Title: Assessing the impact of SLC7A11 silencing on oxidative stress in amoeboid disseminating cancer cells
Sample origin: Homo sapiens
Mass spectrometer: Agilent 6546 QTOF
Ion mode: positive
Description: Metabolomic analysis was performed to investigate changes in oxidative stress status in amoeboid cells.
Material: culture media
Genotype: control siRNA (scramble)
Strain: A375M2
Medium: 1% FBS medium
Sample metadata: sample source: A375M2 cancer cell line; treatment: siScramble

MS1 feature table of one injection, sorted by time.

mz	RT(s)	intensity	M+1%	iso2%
455.940	522	7.7e3	-	-
591.914	522	7.5e3	-	-
515.073	522	7.0e3	-	-
597.035	522	6.2e3	-	-
604.143	522	6.1e3	-	-
356.011	523	4.5e4	27	23
399.104	523	3.9e4	-	-
135.969	523	3.4e4	-	-
152.054	523	1.9e4	19	22
120.011	523	1.7e4	-	-
547.951	523	1.2e4	-	-
164.088	523	1.2e4	-	-
124.060	523	1.2e4	-	-
742.970	523	1.1e4	-	-
585.898	523	1.0e4	-	-
338.001	523	1.0e4	32	-
569.929	523	9.7e3	-	-
258.003	523	8.8e3	-	-
138.021	523	8.7e3	-	-
430.148	523	8.7e3	-	-
100.027	523	8.5e3	-	-
529.061	523	8.2e3	-	-
136.006	523	8.1e3	-	-
387.961	523	7.1e3	-	-
442.144	523	6.9e3	-	-
110.014	523	6.8e3	-	-
375.981	523	6.5e3	-	-
353.978	524	4.4e4	12	-
164.000	524	2.1e4	-	-
152.037	524	1.2e4	-	-
123.078	524	6.6e3	-	-
249.059	525	3.0e4	15	-
122.070	525	2.5e4	-	-
562.088	525	1.6e4	19	-
771.096	525	1.2e4	30	-
614.023	525	1.0e4	25	-
634.072	525	9.1e3	-	-
598.051	525	7.6e3	37	-
374.913	525	7.5e3	-	-
755.118	525	6.8e3	43	-
114.033	525	6.6e3	-	-
384.137	526	4.4e4	32	20
541.210	526	2.1e4	42	23
557.187	526	1.4e4	32	-
576.077	526	1.4e4	36	-
416.087	526	7.8e3	-	-
155.059	526	6.4e3	-	-
212.075	526	6.4e3	-	-
431.164	527	1.5e4	23	-
594.967	527	1.5e4	21	-
409.124	527	1.3e4	-	-
243.051	527	1.1e4	-	-
651.220	527	1.0e4	-	-
1031.267	527	9.2e3	71	-
588.225	527	8.0e3	57	-
122.035	527	7.9e3	-	-
607.115	527	7.4e3	-	-
141.056	528	4.0e4	-	-
105.069	528	2.7e4	9	-
140.048	528	2.1e4	-	-
623.092	528	1.5e4	-	-
147.070	528	1.5e4	-	-
447.130	528	1.4e4	24	-
145.091	528	1.3e4	-	-
127.064	528	1.2e4	-	-
635.240	528	9.6e3	-	-
678.173	528	9.0e3	38	-
114.045	528	8.8e3	-	-
604.203	528	8.1e3	42	-
636.243	528	6.8e3	-	-
321.577	528	6.6e3	-	-
129.056	528	6.2e3	-	-
103.053	529	3.5e4	11	-
116.061	529	3.2e4	-	-
419.004	529	2.6e4	16	-
105.044	529	1.4e4	-	-
295.126	529	1.0e4	-	-
102.045	529	9.6e3	-	-
160.084	529	9.0e3	-	-
106.064	529	8.6e3	-	-
104.048	529	8.2e3	-	-
119.075	529	8.1e3	-	-
456.953	529	7.3e3	-	-
403.027	529	7.1e3	-	-
261.142	530	3.2e4	10	-
244.116	530	1.1e4	-	-
283.124	530	1.0e4	-	-
385.314	530	9.0e3	-	-
198.111	530	8.4e3	-	-
958.392	531	9.9e3	121	-
440.984	531	8.2e3	-	-
788.399	531	6.7e3	-	-
360.163	532	3.5e4	20	-
443.319	532	1.8e4	-	-
428.150	532	1.7e4	27	-
394.703	532	1.5e4	36	-
419.225	532	1.4e4	-	-
252.863	532	7.0e3	-	-
405.125	532	6.6e3	-	-
395.089	532	6.5e3	-	-
311.068	533	2.1e4	-	-
289.087	533	1.5e4	-	-
319.134	533	1.4e4	-	-
302.147	533	1.3e4	-	-
214.926	533	1.1e4	-	-
327.033	533	8.2e3	-	-
502.996	533	7.6e3	-	-
457.088	533	7.4e3	-	-
148.074	533	7.1e3	-	-
235.117	533	6.7e3	-	-
316.209	534	2.5e4	16	-
213.121	534	2.2e4	-	-
209.127	534	1.9e4	-	-
324.129	534	7.5e3	-	-
198.951	535	3.8e4	-	-
438.144	535	2.6e4	20	-
422.174	535	6.2e3	-	-
126.061	536	3.2e4	-	-
633.003	536	1.9e4	16	-
110.059	536	1.7e4	-	-
162.049	536	1.3e4	-	-
494.988	536	1.2e4	-	-
303.069	536	1.2e4	-	-
128.069	536	1.2e4	-	-
197.378	536	1.0e4	21	-
463.044	536	1.0e4	27	-
352.145	536	1.0e4	-	-
485.037	536	8.4e3	-	-
100.075	536	7.6e3	-	-
201.122	536	7.4e3	-	-
142.085	536	7.1e3	-	-
676.963	536	7.1e3	-	-
182.103	536	6.7e3	-	-
979.239	536	6.3e3	-	-
913.073	536	6.2e3	-	-
551.202	537	4.9e4	26	-
144.100	537	4.4e4	11	-
141.064	537	4.3e4	-	-
507.227	537	3.6e4	42	23
793.321	537	3.4e4	47	18
479.022	537	3.1e4	18	-
101.070	537	2.4e4	-	-
529.210	537	2.4e4	43	27
699.165	537	2.3e4	37	-
169.095	537	2.2e4	-	-
441.063	537	2.2e4	26	-
311.106	537	2.2e4	33	20
179.116	537	2.1e4	-	-
155.080	537	2.1e4	-	-
545.185	537	2.0e4	31	-
765.327	537	2.0e4	41	-
113.070	537	1.9e4	-	-
721.144	537	1.8e4	31	-
787.308	537	1.7e4	50	-
809.291	537	1.5e4	41	-
225.121	537	1.4e4	-	-
501.004	537	1.2e4	-	-
443.054	537	1.1e4	-	-
654.983	537	1.1e4	-	-
267.063	537	1.1e4	-	-
197.362	537	1.1e4	-	-
743.127	537	1.1e4	-	-
327.083	537	9.9e3	-	-
815.307	537	9.9e3	-	-
115.086	537	9.4e3	-	-
197.395	537	8.9e3	31	-
737.112	537	8.7e3	-	-
152.069	537	8.6e3	-	-
108.080	537	8.5e3	-	-
716.210	537	7.9e3	-	-
127.122	537	6.9e3	-	-
670.950	537	6.9e3	-	-
771.331	537	6.7e3	-	-
125.070	537	6.5e3	-	-
444.184	540	1.9e4	24	-
171.111	540	9.6e3	-	-
497.187	540	7.7e3	-	-
119.015	540	7.6e3	-	-
486.635	540	6.4e3	62	-
211.142	541	4.6e4	-	-
180.070	541	2.0e4	-	-
123.078	541	9.1e3	-	-
117.930	541	7.6e3	-	-
566.841	541	6.9e3	-	-
198.939	542	1.6e4	22	-
298.868	542	1.3e4	-	-
218.938	542	9.1e3	-	-
126.935	542	6.3e3	-	-
236.898	543	3.5e4	-	-
390.879	543	3.4e4	-	-
176.969	543	2.9e4	-	-
438.137	543	1.9e4	-	-
140.949	543	9.2e3	-	-
456.823	543	6.4e3	-	-
116.940	544	2.4e4	-	-
428.826	544	1.7e4	-	-
450.155	544	1.7e4	-	-
412.859	544	1.6e4	-	-
180.928	544	1.3e4	21	-
694.859	544	1.3e4	83	-
